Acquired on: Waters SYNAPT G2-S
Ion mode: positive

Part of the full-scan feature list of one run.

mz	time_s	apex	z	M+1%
338.157	59	1.8e2	-	-
529.187	59	2.6e2	-	-
422.187	59	2.1e2	-	-
286.067	59	3.0e2	-	-
352.902	59	1.7e2	-	-
289.088	59	1.6e2	-	-
387.125	60	3.5e2	-	-
454.155	60	3.4e2	-	-
59.060	60	1.6e2	-	-
124.023	60	2.0e2	-	-
346.127	60	1.7e2	-	-
69.033	60	1.4e2	-	-
474.182	60	4.3e2	-	-
458.157	60	3.2e2	-	-
545.220	60	3.1e2	-	-
170.976	60	3.0e2	-	-
190.979	60	2.9e2	-	-
158.976	60	4.3e2	-	-
161.094	60	2.5e2	-	-
432.162	60	1.8e2	-	-
107.015	60	1.6e2	-	-
219.053	60	3.0e2	-	-
714.293	60	2.8e2	-	-
275.101	60	2.2e2	-	-
289.082	60	2.1e2	-	-
472.169	61	2.7e2	-	-
432.172	61	2.1e2	-	-
233.060	61	4.1e2	-	-
230.043	61	2.5e2	-	-
303.082	61	2.4e2	-	-
338.158	61	2.4e2	-	-
140.967	61	1.3e2	-	-
337.140	61	1.9e2	-	-
59.060	61	1.9e2	-	-
319.130	61	1.5e2	-	-
289.067	61	2.9e2	-	-
176.950	61	2.8e2	-	-
154.084	61	2.1e2	-	-
414.180	61	1.9e2	-	-
301.071	61	2.9e2	-	-
444.171	61	2.8e2	-	-
236.953	62	3.5e2	-	-
361.122	62	2.8e2	-	-
263.053	62	4.2e2	-	-
332.105	62	3.5e2	-	-
208.990	62	3.3e2	-	-
303.098	62	3.0e2	-	-
415.144	62	2.9e2	-	-
272.935	62	2.5e2	-	-
140.965	62	2.2e2	-	-
104.070	62	1.3e2	-	-
259.058	62	2.6e2	-	-
171.148	62	2.0e2	-	-
573.229	63	3.4e2	-	-
473.128	63	2.9e2	-	-
400.139	63	3.7e2	-	-
229.088	63	3.6e2	-	-
197.077	63	1.8e2	-	-
461.194	63	1.6e2	-	-
714.300	63	3.2e2	-	-
183.112	64	2.8e2	-	-
401.130	64	3.2e2	-	-
182.078	64	2.6e2	-	-
303.082	64	2.6e2	-	-
402.093	64	2.4e2	-	-
289.086	64	1.6e2	-	-
233.065	65	3.8e2	-	-
150.027	65	3.5e2	-	-
400.131	65	2.3e2	-	-
170.975	65	2.2e2	-	-
432.173	65	1.9e2	-	-
315.082	65	4.2e2	-	-
338.158	65	2.5e2	-	-
670.260	66	4.2e2	-	-
281.098	66	1.8e2	-	-
301.068	66	2.6e2	-	-
136.061	66	2.5e2	-	-
180.973	66	1.5e2	-	-
388.117	66	1.1e2	-	-
145.006	66	4.4e2	-	-
373.131	66	3.3e2	-	-
263.049	66	3.2e2	-	-
343.145	66	3.1e2	-	-
154.976	66	2.7e2	-	-
171.146	66	1.4e2	-	-
222.982	66	2.7e2	-	-
219.000	66	1.8e2	-	-
272.881	66	1.1e2	-	-
458.153	67	3.3e2	-	-
233.059	67	3.2e2	-	-
600.235	67	3.8e2	-	-
289.070	67	2.6e2	-	-
167.035	67	3.6e2	-	-
306.062	67	3.1e2	-	-
459.159	67	1.9e2	-	-
572.220	67	4.0e2	1	53
432.159	67	3.6e2	-	-
324.143	67	2.1e2	-	-
210.072	67	2.8e2	-	-
171.147	67	1.9e2	-	-
